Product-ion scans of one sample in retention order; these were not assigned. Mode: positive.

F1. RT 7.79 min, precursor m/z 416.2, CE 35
M/Z	Abund
415.8	1.000

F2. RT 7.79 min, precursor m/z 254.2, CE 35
M/Z	Abund
253.7	1.000

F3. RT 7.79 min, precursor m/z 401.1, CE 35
M/Z	Abund
302.8	1.000
303.8	0.060
354.9	0.034

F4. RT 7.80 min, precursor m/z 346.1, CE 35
M/Z	Abund
327.8	1.000
328.7	0.488
300.7	0.028

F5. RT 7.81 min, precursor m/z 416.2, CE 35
M/Z	Abund
415.8	1.000

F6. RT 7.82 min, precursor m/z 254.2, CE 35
M/Z	Abund
253.8	1.000

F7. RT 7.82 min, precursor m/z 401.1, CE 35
M/Z	Abund
302.7	1.000

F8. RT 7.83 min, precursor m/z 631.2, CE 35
M/Z	Abund
468.6	1.000
630.8	0.024

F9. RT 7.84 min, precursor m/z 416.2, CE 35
M/Z	Abund
253.8	1.000

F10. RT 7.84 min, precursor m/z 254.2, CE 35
M/Z	Abund
253.8	1.000

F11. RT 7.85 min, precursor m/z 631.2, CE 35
M/Z	Abund
468.6	1.000

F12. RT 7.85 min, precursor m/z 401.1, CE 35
M/Z	Abund
401.5	1.000
302.9	0.862
303.8	0.119
382.7	0.045
392.4	0.041
396.8	0.034
342.0	0.029
358.7	0.027

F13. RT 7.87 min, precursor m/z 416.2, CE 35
M/Z	Abund
415.9	1.000

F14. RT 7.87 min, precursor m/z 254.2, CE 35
M/Z	Abund
236.8	1.000
235.8	0.167

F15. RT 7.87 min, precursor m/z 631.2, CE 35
M/Z	Abund
468.6	1.000

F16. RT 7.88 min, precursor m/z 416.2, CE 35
M/Z	Abund
254.8	1.000
253.8	0.718
399.6	0.485
396.7	0.326
255.8	0.240
398.8	0.234
274.8	0.123
284.8	0.069
370.7	0.066
371.8	0.061
398.2	0.058
340.7	0.055
244.8	0.055
358.5	0.053
380.6	0.051
315.7	0.047
316.4	0.044
408.6	0.042
334.6	0.041
381.8	0.038
266.9	0.036
237.8	0.034

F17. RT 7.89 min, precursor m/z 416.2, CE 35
M/Z	Abund
415.8	1.000

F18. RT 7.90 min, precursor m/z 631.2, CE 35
M/Z	Abund
468.6	1.000

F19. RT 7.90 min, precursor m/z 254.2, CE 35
M/Z	Abund
253.7	1.000
254.6	0.061

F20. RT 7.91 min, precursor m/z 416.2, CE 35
M/Z	Abund
254.9	1.000
253.8	0.827
398.8	0.555
255.9	0.458
408.2	0.203
399.6	0.196
396.6	0.168
275.0	0.094
370.8	0.091
371.8	0.076
400.5	0.055
210.1	0.054
381.5	0.053
342.9	0.050
401.7	0.047
160.9	0.047
376.5	0.041
413.1	0.041
232.7	0.039
302.8	0.033
244.9	0.030
171.9	0.028

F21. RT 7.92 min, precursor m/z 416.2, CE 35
M/Z	Abund
253.9	1.000

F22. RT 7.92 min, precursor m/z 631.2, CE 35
M/Z	Abund
468.6	1.000

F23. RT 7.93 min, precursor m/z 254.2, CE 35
M/Z	Abund
253.7	1.000

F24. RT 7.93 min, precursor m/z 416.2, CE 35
M/Z	Abund
254.7	1.000
253.7	0.717
398.6	0.366
370.9	0.270
255.7	0.259
396.7	0.233
381.6	0.144
236.9	0.114
315.2	0.108
357.5	0.078
325.9	0.067
134.7	0.065
276.9	0.060
204.5	0.053
176.8	0.051
337.0	0.049
340.2	0.045
399.5	0.044
188.8	0.041
358.4	0.038
284.7	0.031
375.6	0.029

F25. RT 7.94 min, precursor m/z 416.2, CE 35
M/Z	Abund
253.8	1.000
254.9	0.844

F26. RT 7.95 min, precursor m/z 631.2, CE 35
M/Z	Abund
468.6	1.000

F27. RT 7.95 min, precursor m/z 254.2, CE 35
M/Z	Abund
236.9	1.000
236.2	0.515
233.8	0.051

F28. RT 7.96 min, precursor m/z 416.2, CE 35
M/Z	Abund
254.8	1.000
398.8	0.880
253.9	0.746
255.8	0.435
399.9	0.415
396.7	0.330
335.7	0.153
370.8	0.133
371.9	0.121
380.8	0.117
278.2	0.096
408.1	0.092
235.9	0.077
284.6	0.066
274.0	0.059
376.6	0.058
375.3	0.047
355.7	0.047
216.7	0.046
354.6	0.045
328.6	0.038
362.2	0.035

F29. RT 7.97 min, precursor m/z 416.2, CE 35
M/Z	Abund
415.8	1.000

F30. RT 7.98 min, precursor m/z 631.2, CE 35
M/Z	Abund
468.7	1.000
630.8	0.024

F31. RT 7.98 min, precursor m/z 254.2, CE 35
M/Z	Abund
253.7	1.000

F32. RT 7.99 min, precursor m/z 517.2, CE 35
M/Z	Abund
324.6	1.000
162.7	0.690
323.8	0.168
306.8	0.056

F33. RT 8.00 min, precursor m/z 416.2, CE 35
M/Z	Abund
253.9	1.000

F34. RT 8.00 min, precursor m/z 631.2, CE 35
M/Z	Abund
468.7	1.000
630.9	0.033

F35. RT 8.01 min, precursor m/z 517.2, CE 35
M/Z	Abund
324.4	1.000
162.6	0.579
306.8	0.039

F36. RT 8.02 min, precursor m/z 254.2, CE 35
M/Z	Abund
253.8	1.000

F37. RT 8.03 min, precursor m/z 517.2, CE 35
M/Z	Abund
324.5	1.000
162.6	0.629
323.8	0.154
306.6	0.045

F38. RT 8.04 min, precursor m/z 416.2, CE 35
M/Z	Abund
253.8	1.000

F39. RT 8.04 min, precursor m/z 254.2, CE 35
M/Z	Abund
253.8	1.000

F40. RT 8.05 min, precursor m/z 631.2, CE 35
M/Z	Abund
468.7	1.000

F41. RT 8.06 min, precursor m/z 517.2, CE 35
M/Z	Abund
324.5	1.000
162.6	0.680
323.9	0.172
306.6	0.045

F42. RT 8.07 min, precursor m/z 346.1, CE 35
M/Z	Abund
328.6	1.000
327.8	0.391
300.8	0.056
339.3	0.036
287.8	0.035
309.1	0.029
310.8	0.021

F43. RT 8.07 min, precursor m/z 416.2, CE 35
M/Z	Abund
253.8	1.000

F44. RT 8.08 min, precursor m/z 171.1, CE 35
M/Z	Abund
152.8	1.000

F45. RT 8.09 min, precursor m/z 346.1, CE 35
M/Z	Abund
328.5	1.000
327.7	0.144
274.7	0.063
268.9	0.049
275.7	0.049
282.7	0.020

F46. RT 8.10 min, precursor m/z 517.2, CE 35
M/Z	Abund
324.5	1.000
162.6	0.629
323.8	0.213
306.6	0.040
354.7	0.021

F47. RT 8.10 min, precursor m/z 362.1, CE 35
M/Z	Abund
344.7	1.000
344.1	0.303

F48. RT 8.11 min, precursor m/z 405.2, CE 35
M/Z	Abund
404.8	1.000
226.6	0.154
224.6	0.138
386.6	0.117
385.9	0.057
242.5	0.052
206.7	0.040
388.2	0.040
387.6	0.028
208.6	0.026
341.7	0.021
294.6	0.013
259.0	0.011
241.7	0.011
239.9	0.011
352.7	0.009
292.8	0.009
280.8	0.007
259.8	0.007
369.2	0.007

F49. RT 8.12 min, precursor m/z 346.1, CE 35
M/Z	Abund
328.6	1.000

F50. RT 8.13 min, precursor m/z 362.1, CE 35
M/Z	Abund
344.7	1.000

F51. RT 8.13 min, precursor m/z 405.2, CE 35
M/Z	Abund
386.5	1.000
224.6	0.637
226.5	0.426
387.7	0.247
242.4	0.196
385.8	0.156
388.4	0.154
301.4	0.101
258.2	0.099
341.7	0.098
342.8	0.073
206.7	0.066
164.7	0.050
359.9	0.044
208.8	0.038
328.7	0.036
367.2	0.031
149.1	0.026
369.5	0.025
311.8	0.022

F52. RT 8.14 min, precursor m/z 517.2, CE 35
M/Z	Abund
324.4	1.000
162.6	0.568
323.7	0.094
306.7	0.055
354.6	0.036
498.7	0.033

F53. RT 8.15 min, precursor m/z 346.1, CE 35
M/Z	Abund
328.7	1.000
328.1	0.804

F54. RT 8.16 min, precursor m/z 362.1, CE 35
M/Z	Abund
344.4	1.000

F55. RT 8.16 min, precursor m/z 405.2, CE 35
M/Z	Abund
386.3	1.000
226.6	0.701
224.5	0.395
242.5	0.228
388.2	0.136
387.3	0.105
206.7	0.059
278.6	0.046
369.0	0.045
180.8	0.043
236.9	0.034
395.8	0.030
353.0	0.023

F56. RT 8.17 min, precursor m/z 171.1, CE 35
M/Z	Abund
170.7	1.000

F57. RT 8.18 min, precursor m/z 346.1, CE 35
M/Z	Abund
328.6	1.000

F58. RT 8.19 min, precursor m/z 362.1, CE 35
M/Z	Abund
344.6	1.000

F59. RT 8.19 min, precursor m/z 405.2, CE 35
M/Z	Abund
386.5	1.000
224.6	0.822
226.6	0.488
242.6	0.344
385.8	0.226
206.5	0.199
387.8	0.122
352.6	0.076
241.8	0.058
391.2	0.055
359.7	0.049
340.3	0.043
208.8	0.042
272.7	0.035
368.8	0.027
369.7	0.026
258.2	0.026

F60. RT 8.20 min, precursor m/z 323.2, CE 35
M/Z	Abund
322.7	1.000

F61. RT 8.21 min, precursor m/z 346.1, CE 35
M/Z	Abund
328.7	1.000
327.8	0.389
292.7	0.180
274.8	0.136
309.7	0.058
324.4	0.033
283.0	0.022

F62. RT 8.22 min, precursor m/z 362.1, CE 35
M/Z	Abund
344.6	1.000
179.8	0.145
343.7	0.070
355.0	0.028
325.9	0.027
179.1	0.020

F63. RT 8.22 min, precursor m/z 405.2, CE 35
M/Z	Abund
386.6	1.000
224.4	0.544
242.4	0.362
206.7	0.342
385.9	0.164
226.5	0.149
294.6	0.125
369.1	0.124
387.6	0.093
341.6	0.088
344.5	0.065
129.7	0.059
313.3	0.043
384.6	0.041
227.6	0.040
359.8	0.033
259.0	0.032
345.7	0.030
243.9	0.023
328.3	0.022

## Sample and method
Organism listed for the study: Solanum lycopersicum
MS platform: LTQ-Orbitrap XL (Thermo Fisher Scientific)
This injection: dev stage: stage 3 fruit; cultivar: Micro-Tom; ecotype: Micro-Tom; tissue: fruit; organism: Solanum lycopersicum
Data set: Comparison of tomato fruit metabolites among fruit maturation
